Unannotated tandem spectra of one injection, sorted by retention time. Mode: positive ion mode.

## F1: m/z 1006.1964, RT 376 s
136.0789=19 283.1295=77 343.1968=17 414.1672=100 415.1766=11 513.2430=20 514.2473=14 701.3061=11 867.4667=15 964.5053=11 965.1755=27 966.1680=11 998.5030=16 1004.5214=24

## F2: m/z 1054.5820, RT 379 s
147.0792=8 184.0686=8 358.1725=100 358.2116=11 359.1760=23 471.2473=14 471.2854=8 581.3652=9 657.5657=9 898.2919=9 984.9318=8 990.9547=10 1016.6161=9 1051.0264=8

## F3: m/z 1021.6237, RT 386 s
104.1075=7 184.0741=29 483.2562=14 520.3373=100 521.3418=15 522.3365=8 524.2787=21 525.2767=7 543.2809=7 544.3350=8 545.3519=9 606.5444=10 790.3625=9 824.5529=8

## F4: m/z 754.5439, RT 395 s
86.0997=7 184.0748=7 260.1973=14 268.2268=6 282.2784=12 313.2725=20 361.2719=6 382.2685=36 383.2719=7 389.3067=6 467.3553=11 495.3518=20 613.5504=5 754.5444=100

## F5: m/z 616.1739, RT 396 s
95.0895=9 96.0476=12 138.0592=19 262.0774=10 264.2715=31 282.2810=79 283.2846=28 306.9923=9 459.2583=10 472.2218=9 557.1709=38 558.1672=17 614.1788=9 616.1808=100

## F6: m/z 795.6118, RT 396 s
184.0743=100 185.0766=9 282.2741=3 478.3271=4 496.3383=25 497.3379=11 605.5470=3 606.5507=31 607.5594=14

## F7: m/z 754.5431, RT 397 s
147.1126=14 184.0742=34 260.2014=20 266.2775=11 268.2285=11 337.2627=10 361.2667=21 362.2769=12 382.2706=38 389.3029=19 390.3005=11 467.3517=11 613.5560=16 754.5367=100

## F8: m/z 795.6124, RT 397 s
132.1032=4 135.1140=5 184.0741=100 185.0787=7 254.0243=4 267.2628=6 283.2727=4 341.3015=8 496.3441=8 497.3417=10 605.5471=11 606.5521=50 607.5585=19 608.5558=4

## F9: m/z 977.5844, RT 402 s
313.2726=21 314.2826=14 339.2873=29 436.2810=26 437.2832=9 454.2908=100 455.2953=29 456.2889=8 456.3414=4 496.3282=8 496.3616=8 497.3416=13 506.2797=5 524.2819=8

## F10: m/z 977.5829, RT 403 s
104.1109=5 184.0735=5 313.2710=6 339.2846=6 437.2812=5 454.2888=29 455.2956=7 459.2732=4 496.3359=100 497.3365=24 498.3501=4 518.3231=12 519.3190=9 610.8138=4

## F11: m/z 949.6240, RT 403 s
104.1077=8 184.0758=3 459.2428=3 496.3381=100 497.3441=32 498.3506=4 518.3179=26 519.3321=4

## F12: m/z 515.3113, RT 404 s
104.1095=46 184.0737=3 231.0789=3 313.2709=5 339.2901=4 459.2466=100 460.2447=8 478.3273=13 485.7720=4 486.2781=6 515.3071=4

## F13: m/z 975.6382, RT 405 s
184.0753=7 313.2767=4 339.2858=5 496.3372=100 496.5645=4 497.3438=26 498.3428=7 518.3175=5 522.3563=11 544.3387=6 545.3372=5 630.6269=5 631.6172=5

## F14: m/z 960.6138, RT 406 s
339.2894=100 340.2917=24 341.2962=5 480.3054=35 481.3173=11 518.3178=5 544.3406=7

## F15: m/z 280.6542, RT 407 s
104.1085=25 125.0019=92 136.9329=27 146.9966=28 165.0068=19 169.0267=24 172.9504=71 184.0746=100 190.9657=80 192.9536=21 198.9643=39 228.9792=24 240.0991=80 260.1332=21

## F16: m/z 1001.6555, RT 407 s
184.0737=45 185.0790=4 339.2900=12 340.2939=5 480.3040=8 522.3531=100 523.3566=24 524.3660=5 544.3428=8 545.3302=4

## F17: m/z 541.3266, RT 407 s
104.1105=8 146.9827=52 164.9912=4 184.0734=5 240.1023=9 339.2880=54 340.2996=4 361.2670=4 475.2066=7 476.2174=3 485.2610=100 486.2632=10 541.3275=27

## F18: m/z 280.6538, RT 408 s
104.1084=21 125.0023=49 125.0290=11 136.9332=18 149.0180=13 154.9448=13 165.0088=11 167.0210=16 172.9489=26 184.0741=100 190.9614=31 216.9771=23 240.1037=42 246.9894=13

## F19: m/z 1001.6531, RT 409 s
104.1094=10 184.0762=42 339.2894=17 340.2820=8 394.0906=8 440.3081=14 462.2924=15 480.3041=30 518.2655=9 522.3558=100 523.3533=32 544.3383=27 647.6399=8 942.9163=8

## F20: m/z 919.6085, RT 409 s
184.0747=10 299.2903=11 339.2874=58 340.2881=15 397.2693=19 419.2527=16 422.3000=32 440.3091=75 441.3150=15 462.2901=15 480.3055=100 481.3066=53 482.3609=16 544.3400=15

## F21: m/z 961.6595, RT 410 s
184.0724=18 339.2880=63 340.2933=12 398.2700=5 419.2591=8 440.3116=16 462.2992=24 463.3079=6 480.3058=100 481.3078=30 482.3636=27 522.3568=29 523.3506=7 524.2664=5

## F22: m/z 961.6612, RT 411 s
339.2868=22 340.2928=6 462.2964=9 480.3073=64 481.3072=23 482.3579=100 483.3611=26 484.3664=6 504.3382=4 522.3480=8

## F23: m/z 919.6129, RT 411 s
104.1097=12 339.2874=58 340.2917=17 419.2524=9 438.2918=27 439.2994=12 440.3141=33 441.3161=9 462.2965=32 480.3071=70 481.3051=23 482.3586=100 483.3622=36 504.3468=9

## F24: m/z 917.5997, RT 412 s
104.1104=4 339.2896=29 340.2909=6 419.2528=3 420.2872=4 438.2983=35 439.3007=7 462.2975=14 463.2996=5 480.3077=64 481.3128=16 482.2581=3 482.3594=100 483.3609=21

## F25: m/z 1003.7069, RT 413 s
104.1105=10 184.0739=8 339.2832=5 480.2966=4 480.3357=6 482.3591=63 483.3595=16 504.3395=5 522.3527=100 523.3595=26 524.3549=10 544.3361=5 545.3345=8 1003.7128=28

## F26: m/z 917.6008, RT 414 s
104.1134=7 184.0744=8 284.2947=7 339.2909=7 438.3000=21 480.3437=100 481.3479=15 482.2498=6 482.3589=45 483.3714=6 522.3586=8 544.3359=15 545.3467=11 656.5607=6

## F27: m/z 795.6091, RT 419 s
184.0746=100 185.0766=4 606.5518=27 607.5549=15 608.5557=3 795.6066=5

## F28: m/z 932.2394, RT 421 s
229.0512=8 464.3102=100 465.3158=45 466.3217=42 468.3071=13 508.3738=21 530.3539=16 531.3620=7 607.2025=7 685.8327=7 686.2750=8 792.8661=7 867.8745=7 907.9768=7

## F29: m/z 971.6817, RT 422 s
264.2687=3 365.2999=7 464.3118=29 465.3155=7 506.3204=11 507.3594=5 508.2774=8 508.3766=100 509.3816=24 510.3698=16 630.6257=6 631.6263=4

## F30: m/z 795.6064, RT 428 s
184.0739=100 185.0779=7 267.2797=3 606.5529=23 607.5585=11 795.6034=8

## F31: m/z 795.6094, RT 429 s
184.0743=100 605.5403=4 606.5527=19 607.5547=12 795.6135=3

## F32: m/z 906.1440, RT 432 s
184.0700=11 261.0771=6 355.2910=6 452.3031=9 494.3252=8 575.2610=6 624.4099=6 627.5305=100 628.5327=22 629.5421=24 630.5477=7 631.5519=9 903.5604=7 906.1574=15

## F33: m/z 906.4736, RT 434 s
203.1840=8 245.2250=9 512.3090=7 627.5349=100 628.5364=28 629.5400=43 630.5522=15 631.5684=9 631.6048=9 634.4818=8 640.3271=9 806.5438=9 902.8573=7 906.4724=22

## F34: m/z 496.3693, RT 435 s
104.1106=27 123.1155=12 124.9996=10 142.0236=10 155.0095=17 181.0263=21 184.0760=45 322.3055=30 327.2959=9 353.3021=100 354.3084=34 355.3196=9 393.2873=22 452.3650=12

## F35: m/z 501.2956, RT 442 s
133.0880=4 171.1334=5 195.0098=4 341.2141=4 341.3098=6 361.2697=5 362.2696=5 363.2865=5 364.9739=4 443.2512=18 461.2599=100 462.2701=8 477.2294=4 495.2308=5

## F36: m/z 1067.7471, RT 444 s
104.1108=21 378.1989=6 498.3199=5 524.3664=15 546.3511=46 547.3511=12 743.6053=7 746.5947=7 766.5708=5 769.5718=6 836.6117=7 949.6866=4 1059.5946=5 1067.7390=100

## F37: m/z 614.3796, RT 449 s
138.0580=40 139.0660=12 144.0706=15 168.0658=64 186.0778=21 186.1095=13 204.0867=37 264.2682=100 265.2668=11 366.1378=23 504.5052=17 520.5083=40 521.5183=16 612.2220=11

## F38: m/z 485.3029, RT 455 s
140.0743=4 176.9975=15 184.0726=4 294.3169=6 312.3256=4 314.3255=3 341.3019=6 427.2603=5 445.2661=100 446.2710=4 479.2453=5

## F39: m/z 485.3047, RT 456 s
120.9670=7 139.1127=8 140.0676=11 145.9991=8 167.1414=8 176.9943=25 255.1265=8 270.1768=8 341.3070=11 427.2609=42 443.2673=9 445.2705=100 474.2607=9 480.2511=11

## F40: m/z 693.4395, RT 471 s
130.1078=7 184.0733=100 185.0761=8 219.1301=10 347.2359=11 382.2740=7 467.3518=7 495.3626=6 545.3060=5 549.4791=10 552.5287=9 559.8151=6 690.5571=19 691.5723=6

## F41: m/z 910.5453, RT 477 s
97.1088=11 184.0754=38 283.0170=100 284.0427=11 603.5399=11 627.5282=16 629.5353=25 631.5624=18 649.5105=22 650.5104=16 651.5335=12 653.5432=11 907.5138=12 910.5485=23

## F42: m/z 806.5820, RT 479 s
146.9814=8 184.0743=100 185.0756=12 186.0771=10 264.2644=13 337.2703=10 361.2659=5 389.2987=9 520.3745=6 602.5198=7 605.5462=16 606.5593=10 747.5210=5 806.5707=10

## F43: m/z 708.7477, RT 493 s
184.0738=100 186.0821=4 563.5432=5 564.5437=13 565.5509=7 705.5930=12 706.5662=9 706.9148=3

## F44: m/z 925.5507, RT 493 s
184.0724=7 605.5621=6 650.3645=5 652.8262=6 752.5789=5 766.1315=6 781.5475=6 815.8448=6 922.0112=100 922.0948=11 922.1769=5 923.0122=44 923.5353=5 924.0065=8

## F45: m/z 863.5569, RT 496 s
146.9815=7 184.0745=36 265.1031=8 267.2720=7 283.0185=7 314.2905=7 339.2977=8 601.5269=9 603.5322=100 604.5374=49 605.5403=29 606.5444=7 859.7231=6 861.1141=6

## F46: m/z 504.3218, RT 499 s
136.0547=4 263.0485=26 295.1977=3 319.1097=31 320.1104=8 349.1902=3 363.2723=3 375.1690=100 376.1742=18 393.1793=4 417.3422=3 431.2303=29 432.2404=6 487.2888=9

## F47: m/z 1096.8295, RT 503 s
98.0632=7 156.1051=7 370.1617=7 709.5069=14 728.3267=9 749.5579=6 764.5630=13 765.5624=11 768.5916=100 769.5719=22 770.5939=8 771.6046=8 794.6076=7 796.6085=7

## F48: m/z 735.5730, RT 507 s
184.0745=54 185.0785=4 379.2807=100 380.2841=20

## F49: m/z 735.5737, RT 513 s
184.0741=100 185.0767=8 379.2808=71 380.2850=15 381.2916=3 591.5653=5 592.5712=3

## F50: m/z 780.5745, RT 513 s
146.9829=9 184.0741=100 185.0779=5 337.2746=6 361.2737=5 387.2889=7 389.3030=10 392.2926=4 597.4804=7 599.4960=5 639.5697=6 721.4745=4 723.4927=6 724.4946=4

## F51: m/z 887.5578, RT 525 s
123.1171=8 184.0734=78 267.2673=6 283.0201=23 341.3002=40 342.3088=8 606.5517=8 627.5320=100 628.5426=37 629.5424=26 631.5445=6 884.7518=10 885.5233=7 887.5645=8

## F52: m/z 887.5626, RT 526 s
184.0737=34 203.1747=8 269.2262=6 283.0177=13 287.2411=5 341.3036=39 603.5249=5 627.5286=100 628.5345=39 629.5391=32 630.5511=7 631.5589=7 768.5742=5 885.5461=6

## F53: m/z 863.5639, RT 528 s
111.1173=10 153.1319=6 184.0735=100 185.0772=14 369.3514=7 389.2901=7 601.5167=7 603.5297=90 604.5377=30 605.5439=23 823.4304=6 826.5931=8 859.6033=6 860.6050=10

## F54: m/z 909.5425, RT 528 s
159.1272=8 184.0743=100 283.0197=58 284.0179=7 343.3061=7 546.3045=6 628.5392=12 629.5394=13 630.5464=11 649.5073=10 775.4850=7 789.6324=9 906.7325=16 907.7365=7

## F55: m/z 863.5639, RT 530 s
137.1353=12 184.0743=100 265.2821=9 389.3056=14 417.2509=9 601.5173=8 603.5306=64 604.5382=22 605.5477=10 681.5795=13 746.6088=15 806.5641=9 817.0065=10 861.6358=9

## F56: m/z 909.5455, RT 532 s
79.0579=10 86.1018=9 165.0932=10 184.0748=100 185.0755=14 283.0232=70 341.2959=11 342.3229=9 627.5262=30 629.5682=9 649.5197=29 906.7333=14 907.7473=11 909.5551=40

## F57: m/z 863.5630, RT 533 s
146.9827=12 184.0756=100 185.0751=7 186.0749=6 209.1579=5 265.2488=11 387.2812=6 586.3687=6 603.5352=31 604.5323=29 605.5502=26 807.6058=7 811.7724=6 859.5896=7

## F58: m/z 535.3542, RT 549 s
99.0287=9 136.0757=20 165.0594=10 182.0794=8 184.1105=8 222.0552=9 268.3034=30 270.3017=8 282.2745=14 292.2996=10 326.2859=100 328.2843=17 386.3385=11 419.3111=7

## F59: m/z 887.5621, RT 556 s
86.1015=9 184.0735=100 203.1807=10 283.0198=22 341.3058=14 361.2671=9 627.5300=42 628.5478=28 629.5391=16 630.5574=10 768.6475=9 884.6473=10 884.7346=12 885.6429=10

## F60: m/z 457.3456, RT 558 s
86.1008=14 116.0570=12 140.1065=10 172.0795=22 173.0807=9 240.2683=24 241.2742=10 247.2459=8 298.2587=100 299.2633=21 300.2596=13 354.3411=11 397.3353=14 457.3504=9

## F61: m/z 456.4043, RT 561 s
85.0336=100 95.0923=6 109.1042=10 123.1220=5 144.1061=27 240.2699=5 281.1003=5 281.2281=7 295.3104=5 298.2522=6 313.3070=5 350.3648=6 397.3245=12 456.4000=80

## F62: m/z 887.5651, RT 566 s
139.0785=7 169.0047=6 184.0726=100 185.0767=10 265.0242=10 283.0192=7 341.3041=21 422.2667=6 627.5332=47 627.6055=9 628.5376=8 884.7221=9 885.5483=7 885.6210=8

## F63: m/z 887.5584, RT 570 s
184.0737=100 185.0803=11 203.1782=9 283.0197=10 335.0748=7 337.9861=7 341.3029=26 343.3058=8 627.5261=42 628.5331=20 629.5461=10 884.8471=7 885.4261=8 885.7484=12

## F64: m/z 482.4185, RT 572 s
85.0324=73 86.0341=5 95.0911=5 144.1018=17 153.1260=9 241.1371=7 283.2041=6 304.3082=6 321.3118=6 324.2731=9 339.2838=7 340.2933=7 423.3497=8 482.4171=100

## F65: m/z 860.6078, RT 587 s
184.0735=100 262.2536=30 263.2557=8 280.2629=6 500.4803=9 501.4868=6 518.4906=40 519.4930=19 520.5003=5 842.6022=9 843.5968=9 856.7087=7 857.7167=12 858.5892=5

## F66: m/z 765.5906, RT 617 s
184.0746=100 185.0784=18 186.0782=7 707.4934=3 761.5875=40 762.5917=43 763.5948=12

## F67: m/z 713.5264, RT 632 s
86.0971=6 95.0881=6 104.1094=6 184.0752=100 185.1490=6 187.1440=6 245.2279=6 249.1089=6 265.1462=6 293.2783=7 337.2738=9 339.2872=19 378.2816=7 575.4996=21

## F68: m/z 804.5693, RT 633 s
184.0753=100 185.0787=5 361.2729=16 362.2739=10 387.2820=6 418.3037=6 446.3408=5 484.2817=6 625.5062=6 749.5128=15 750.5070=6 800.6422=23 801.6485=19 802.6617=22

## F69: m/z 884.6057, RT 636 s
87.1028=6 184.0734=25 185.0797=4 217.1164=4 305.9753=5 365.0975=3 627.5457=4 882.5089=4 882.7080=7 884.6038=100

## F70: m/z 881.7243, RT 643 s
86.1020=14 124.1080=12 184.0744=100 184.1066=9 184.1277=10 185.0816=14 252.1322=10 593.4658=9 703.5877=9 812.5520=10 820.2499=8 877.7073=17 878.6868=26 879.7086=16

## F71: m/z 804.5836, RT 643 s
184.0738=100 185.0775=7 361.2803=10 387.2870=8 388.2928=8 446.3417=8 665.5819=16 749.5094=19 750.5085=8 800.5564=8 800.6477=14 801.6590=29 802.5738=7 802.6591=14

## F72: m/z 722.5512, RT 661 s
184.0743=100 185.0763=5 279.2640=4 361.2736=18 364.2617=7 664.4672=3 720.5860=4 722.5526=72

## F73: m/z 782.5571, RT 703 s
184.0737=100 185.0753=5 307.2968=8 330.2691=9 389.3112=8 390.3066=6 721.4600=6 723.4949=12 724.5008=5 780.5471=8 782.5618=16

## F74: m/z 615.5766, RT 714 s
121.0588=7 158.9728=11 182.0928=7 196.0582=9 207.1371=9 209.1184=9 221.1161=10 269.1829=9 289.1908=7 295.1571=6 326.2575=6 343.2753=6 349.1284=6 615.5747=100

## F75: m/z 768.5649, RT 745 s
146.9838=9 164.0098=11 184.0751=100 564.5314=6 626.5067=6 627.5327=13 628.5309=7 707.4993=9 708.5053=7 709.5106=10 725.4951=7 729.4932=6 766.5167=8 768.5560=12

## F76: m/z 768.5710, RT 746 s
146.9832=7 164.0099=27 184.0760=100 389.2985=5 603.5369=4 627.5360=9 707.5045=6 708.4861=5 709.5229=5 711.5291=5 723.4995=4 725.5009=5 726.5176=5 766.5559=14

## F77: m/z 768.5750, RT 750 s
120.9711=4 143.0161=4 146.9829=8 164.0091=13 182.0235=6 184.0740=100 564.5427=7 565.5407=4 605.5503=7 625.5208=8 627.5279=6 629.5447=4 711.5267=5 766.5997=5

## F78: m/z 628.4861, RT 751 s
111.0442=6 175.1134=7 196.0726=6 197.0808=5 225.0700=7 228.1142=6 266.2802=6 355.0764=8 357.0683=7 385.2126=8 497.2645=5 560.5013=100 561.5117=28 571.4211=5

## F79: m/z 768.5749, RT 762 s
146.9819=10 164.0127=27 184.0753=100 185.0771=8 604.5302=9 605.5540=19 625.5254=15 628.5292=8 709.5139=11 710.5142=14 711.5249=11 723.4805=9 729.4816=12 766.5481=8

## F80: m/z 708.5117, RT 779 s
184.0722=77 407.2000=13 441.2117=10 495.2705=56 496.2688=22 497.2714=9 551.3265=100 552.3365=37 553.3271=8 607.3862=88 608.3964=35 639.5043=10 663.4478=47 664.4585=52

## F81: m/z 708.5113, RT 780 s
184.0746=41 439.2080=13 441.2107=4 495.2652=63 496.2637=15 551.3279=94 552.3324=38 553.3376=6 607.3909=100 608.3940=43 609.3892=9 663.4534=67 664.4557=35 665.4684=12

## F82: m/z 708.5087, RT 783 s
184.0746=12 439.2040=6 440.2058=4 495.2626=54 496.2674=17 551.3264=89 552.3286=38 553.3354=6 607.3877=100 608.3938=46 663.4503=92 664.4541=41 665.4572=6 708.5024=5

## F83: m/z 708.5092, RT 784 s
184.0748=17 439.1983=10 495.2629=53 496.2681=14 551.3262=100 552.3263=40 553.3337=6 607.3882=96 608.3901=41 609.3946=11 663.4521=93 664.4557=47 665.4617=10 708.5121=4

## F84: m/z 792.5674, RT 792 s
184.0738=100 185.0761=9 339.2866=3 352.2856=4 605.5482=47 606.5507=27 607.5510=8 735.5262=4 737.5469=3 788.6068=5 789.6158=5 790.6230=4

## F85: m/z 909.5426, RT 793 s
184.0740=35 265.0110=8 283.0186=100 284.0232=4 286.9876=6 301.0190=4 627.5343=16 628.5300=10 629.5532=9 649.5078=12 650.5223=3 907.5267=9 907.7374=4 909.5414=39

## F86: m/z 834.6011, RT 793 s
146.9860=28 184.0748=100 207.9967=21 361.2702=23 651.5281=24 652.5867=17 653.5986=21 747.4897=27 748.4931=24 775.5234=27 776.5318=16 776.5938=36 832.5861=27 834.5918=59

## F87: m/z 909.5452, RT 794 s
184.0736=41 283.0188=100 284.0187=10 286.9860=11 305.9801=5 628.5420=8 629.5472=11 630.5606=5 649.5108=6 650.5188=10 906.5334=5 906.7381=5 907.5309=18 909.5438=42

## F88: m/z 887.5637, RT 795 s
91.0566=10 184.0739=100 185.0755=15 283.0178=96 341.3002=23 604.5308=10 625.5109=18 627.5305=98 628.5422=28 629.5480=34 630.5392=18 828.6917=10 885.5455=31 887.5558=19

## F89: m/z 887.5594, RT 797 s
184.0728=65 185.0776=14 269.2262=9 283.0169=73 285.0273=8 341.3025=34 342.3114=10 627.5300=100 628.5385=43 629.5454=44 630.5517=18 631.5660=11 885.5537=30 887.5629=10

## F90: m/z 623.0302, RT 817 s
286.2059=38 388.1298=34 389.6815=37 393.9692=43 428.3591=46 434.0009=73 449.0470=39 455.9782=36 467.5651=37 477.9878=60 529.7120=46 539.9952=100 558.0033=38 623.0359=34

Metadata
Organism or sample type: Homo sapiens
Acquired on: maXis
Preparation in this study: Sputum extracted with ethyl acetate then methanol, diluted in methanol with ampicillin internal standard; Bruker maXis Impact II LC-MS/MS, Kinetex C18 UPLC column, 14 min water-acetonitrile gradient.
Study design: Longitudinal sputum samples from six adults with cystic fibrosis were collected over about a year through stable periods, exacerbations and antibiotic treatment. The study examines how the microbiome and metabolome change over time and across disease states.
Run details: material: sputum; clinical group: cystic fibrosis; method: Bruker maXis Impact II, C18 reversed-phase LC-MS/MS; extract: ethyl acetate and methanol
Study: Longitudinal CF Sputum Samples
